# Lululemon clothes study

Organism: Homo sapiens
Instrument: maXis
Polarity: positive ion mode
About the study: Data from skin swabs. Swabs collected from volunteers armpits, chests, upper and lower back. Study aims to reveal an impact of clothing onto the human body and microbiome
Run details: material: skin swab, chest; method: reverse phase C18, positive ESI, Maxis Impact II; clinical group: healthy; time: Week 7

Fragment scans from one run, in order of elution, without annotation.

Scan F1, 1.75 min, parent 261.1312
86.096/6
132.131/7
155.082/7
193.049/10
206.099/7
243.044/10
248.765/9
251.082/7
254.101/11
261.131/100

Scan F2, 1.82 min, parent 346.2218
102.098/18
144.102/18
185.076/17
202.093/19
241.117/19
264.867/20
299.208/18
303.023/22
331.728/26
346.223/100

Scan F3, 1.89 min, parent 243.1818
85.062/26
102.093/100
103.094/20
123.121/29
124.120/22
202.107/69
212.015/22
215.141/26
224.139/22
243.183/75

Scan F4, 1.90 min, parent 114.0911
114.005/10
114.091/100
114.256/8

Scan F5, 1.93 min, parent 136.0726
106.031/28
136.074/100

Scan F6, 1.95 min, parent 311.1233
93.045/28
139.066/26
140.049/26
159.090/33
165.091/27
197.127/26
221.165/29
253.111/35
293.118/43
311.127/100

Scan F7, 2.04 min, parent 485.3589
102.091/23
190.106/7
223.107/5
236.987/7
283.146/7
369.220/6
371.090/6
465.218/5
481.749/6
485.359/100

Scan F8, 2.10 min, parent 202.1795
95.081/12
110.072/13
111.075/12
112.090/13
140.108/16
146.122/19
167.106/17
184.075/16
200.186/14
202.181/100

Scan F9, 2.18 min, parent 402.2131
115.085/21
137.061/22
147.078/23
159.095/22
202.106/100
207.115/22
226.049/21
317.654/21
400.201/22
402.217/84

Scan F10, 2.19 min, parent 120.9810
84.959/100
102.969/28
120.982/45

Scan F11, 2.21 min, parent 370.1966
156.079/13
179.057/15
195.108/15
237.113/14
266.096/18
297.157/14
324.193/50
324.319/14
326.189/16
370.201/100

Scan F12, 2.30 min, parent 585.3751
102.091/17
202.107/24
226.100/10
284.186/12
323.155/11
344.678/11
385.275/18
489.676/10
571.587/12
585.378/100

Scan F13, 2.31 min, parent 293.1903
102.090/97
123.117/67
193.139/25
202.106/66
234.132/28
274.061/29
274.903/27
278.776/27
282.083/30
293.188/100

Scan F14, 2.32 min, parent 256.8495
81.069/13
95.084/17
102.090/85
123.117/91
128.108/22
173.120/21
193.139/24
202.107/46
234.181/10
256.851/100

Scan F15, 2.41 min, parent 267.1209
136.079/18
163.072/17
188.077/18
205.188/20
211.005/17
211.092/17
222.055/17
224.245/15
251.063/21
267.122/100

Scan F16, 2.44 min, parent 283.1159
116.072/15
139.043/12
156.078/12
167.065/14
190.094/11
237.082/10
264.086/12
264.902/12
265.139/16
283.116/100

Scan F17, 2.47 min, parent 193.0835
95.086/27
113.094/21
115.058/23
133.098/18
154.121/21
158.967/26
174.970/18
175.974/21
176.032/18
193.085/100

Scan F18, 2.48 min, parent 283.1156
102.094/20
148.061/22
185.098/23
234.099/21
238.255/20
243.149/22
247.131/22
265.144/25
268.075/21
283.118/100

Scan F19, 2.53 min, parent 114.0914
96.047/15
114.091/100

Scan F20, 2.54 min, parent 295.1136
96.006/74
101.064/88
117.076/100
152.078/86
157.077/86
203.019/77
227.086/77
236.123/70
252.231/72
277.114/74

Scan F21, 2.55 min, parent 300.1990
102.091/51
103.094/16
123.117/35
145.047/17
159.066/22
193.136/42
202.107/26
203.109/13
216.121/33
300.199/100

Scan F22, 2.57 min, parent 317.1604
102.089/33
111.058/16
116.070/29
157.132/23
174.104/100
175.105/20
185.125/50
299.090/17
315.206/19
317.161/67

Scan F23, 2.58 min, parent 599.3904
102.089/43
140.071/21
216.124/24
227.888/24
298.211/25
373.141/23
385.269/40
454.218/24
550.525/20
599.390/100

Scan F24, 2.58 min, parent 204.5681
86.098/10
106.066/10
119.017/14
158.117/100
159.124/22
186.936/10
188.982/12
193.057/11
199.964/10
200.082/11

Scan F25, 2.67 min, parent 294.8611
99.043/34
102.092/100
102.112/38
123.115/73
133.066/36
145.051/37
184.137/40
202.106/63
216.125/80
223.821/39

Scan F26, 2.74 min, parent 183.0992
96.055/17
155.070/13
159.968/8
160.962/11
174.143/4
174.185/5
177.966/15
183.097/100

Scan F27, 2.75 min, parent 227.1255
99.046/8
125.098/9
151.117/12
167.075/18
167.142/9
169.126/9
186.066/8
208.145/8
211.028/8
227.126/100

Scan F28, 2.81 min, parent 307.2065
102.091/58
139.051/78
153.045/58
162.025/59
184.096/63
193.112/59
202.107/100
260.113/59
291.137/83
291.860/73

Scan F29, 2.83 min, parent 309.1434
109.060/23
140.051/29
142.999/23
170.956/23
228.074/31
241.041/23
247.052/24
250.126/27
307.152/45
309.140/100

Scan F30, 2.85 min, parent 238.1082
99.044/61
120.082/100
176.026/51
176.841/82
192.104/63
192.167/63
193.107/51
219.100/55
220.094/61
226.160/90

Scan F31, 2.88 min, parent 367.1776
102.058/44
151.115/47
175.085/44
193.171/43
218.131/80
233.021/44
236.137/100
240.137/45
365.136/89
367.176/93

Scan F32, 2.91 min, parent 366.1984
121.042/93
158.122/73
163.038/73
181.056/80
193.082/73
201.123/100
284.186/82
293.043/73
305.092/82
366.203/84

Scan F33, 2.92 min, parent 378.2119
113.058/19
159.083/18
174.116/17
213.160/17
231.049/17
236.873/19
265.140/21
330.992/19
372.210/17
378.211/100

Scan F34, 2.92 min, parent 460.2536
102.091/29
103.093/12
117.053/12
184.172/17
194.921/12
209.100/15
245.137/14
347.144/13
455.186/12
460.257/100

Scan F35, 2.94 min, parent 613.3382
190.102/5
286.166/4
352.690/5
446.101/4
485.773/4
517.197/4
537.325/5
549.530/5
589.077/4
613.341/100

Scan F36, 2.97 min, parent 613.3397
159.075/11
189.099/10
267.159/10
355.085/9
367.164/12
369.224/10
401.121/10
547.963/10
611.821/9
613.339/100

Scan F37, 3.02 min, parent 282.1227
97.098/88
189.115/100
209.049/74
217.129/57
227.056/78
227.128/98
228.077/62
245.139/82
246.138/94
282.121/95

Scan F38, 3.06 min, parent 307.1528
123.082/14
151.070/14
181.042/16
181.061/13
193.118/14
197.085/18
220.156/15
230.118/15
267.084/14
307.148/100

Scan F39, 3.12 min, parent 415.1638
175.114/13
209.052/26
211.096/14
227.060/18
245.069/51
263.081/83
264.082/15
281.091/15
413.232/14
415.166/100

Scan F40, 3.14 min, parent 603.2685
159.085/85
215.101/92
225.002/95
292.845/80
305.138/98
307.127/95
307.154/100
408.182/95
507.206/92
582.162/80

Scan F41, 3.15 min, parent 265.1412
107.050/9
145.102/10
149.102/11
181.088/13
185.043/10
190.064/11
195.080/10
217.059/16
223.089/14
265.141/100

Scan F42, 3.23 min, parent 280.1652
108.046/23
141.069/23
167.057/29
181.050/23
186.917/23
219.103/22
229.044/24
235.047/26
247.058/22
267.094/100

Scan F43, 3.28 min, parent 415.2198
125.060/12
163.104/12
198.162/12
220.097/13
233.077/100
234.082/23
267.055/15
286.163/12
408.702/22
413.193/13

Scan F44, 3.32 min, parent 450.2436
136.074/12
228.099/14
231.122/13
279.134/14
341.674/14
357.129/13
405.320/12
420.249/14
447.756/17
450.245/100

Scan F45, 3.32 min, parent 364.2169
177.109/86
183.103/100
189.080/83
215.165/83
230.995/78
233.188/89
251.094/100
303.158/100
354.087/97
364.216/83

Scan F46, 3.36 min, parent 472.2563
86.092/18
111.041/15
183.106/15
233.085/13
245.071/14
251.157/15
254.065/14
469.751/15
470.243/16
472.258/100

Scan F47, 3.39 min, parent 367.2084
207.006/19
251.120/20
279.159/18
347.181/21
349.193/23
350.238/18
351.129/18
365.174/25
365.211/21
367.209/100

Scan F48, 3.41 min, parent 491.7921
107.048/60
193.057/63
213.124/67
277.136/57
291.795/57
345.135/58
357.072/58
364.037/65
469.043/57
483.270/100

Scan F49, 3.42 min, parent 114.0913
114.091/100
114.124/20

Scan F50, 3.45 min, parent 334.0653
122.032/22
137.061/100
138.065/25
159.085/22
167.074/37
181.061/25
230.094/24
231.110/23
303.120/34
315.111/23

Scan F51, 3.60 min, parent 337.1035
107.049/33
167.029/33
190.127/20
193.088/19
249.030/33
263.099/21
317.117/100
318.114/20
335.186/26
337.106/51

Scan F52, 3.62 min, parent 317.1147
85.029/17
107.050/27
158.994/19
177.011/18
194.048/14
219.022/14
237.027/30
251.094/14
315.187/20
317.115/100

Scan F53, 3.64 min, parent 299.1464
123.039/30
123.075/36
146.123/26
203.036/30
247.074/28
249.125/29
257.055/27
275.031/26
291.044/32
299.146/100

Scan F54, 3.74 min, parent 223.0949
169.011/17
177.090/23
177.971/15
181.061/17
186.068/17
187.154/19
201.077/17
213.107/26
218.967/20
223.094/100

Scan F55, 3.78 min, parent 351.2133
113.061/15
177.085/14
184.034/15
237.110/14
245.206/15
253.000/16
286.079/18
331.071/14
333.893/15
351.212/100

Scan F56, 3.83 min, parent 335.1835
120.080/13
152.059/19
153.050/11
221.150/15
223.100/11
265.148/14
296.163/12
317.211/11
320.889/15
335.183/100

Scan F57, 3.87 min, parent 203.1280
107.073/17
111.079/19
129.085/16
133.098/15
136.974/17
139.074/17
157.087/21
175.099/18
185.081/21
203.131/100

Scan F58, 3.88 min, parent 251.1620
125.094/15
133.110/24
139.054/26
155.037/13
179.107/13
223.091/12
225.017/12
234.959/17
238.113/15
251.161/100

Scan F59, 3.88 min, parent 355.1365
101.060/23
203.102/34
258.728/26
319.051/28
320.161/31
323.090/24
353.156/24
353.194/41
353.219/28
355.135/100

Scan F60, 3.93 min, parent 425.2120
167.075/22
209.086/16
237.100/18
275.128/20
378.352/17
406.235/19
418.231/16
423.211/16
423.273/18
425.213/100
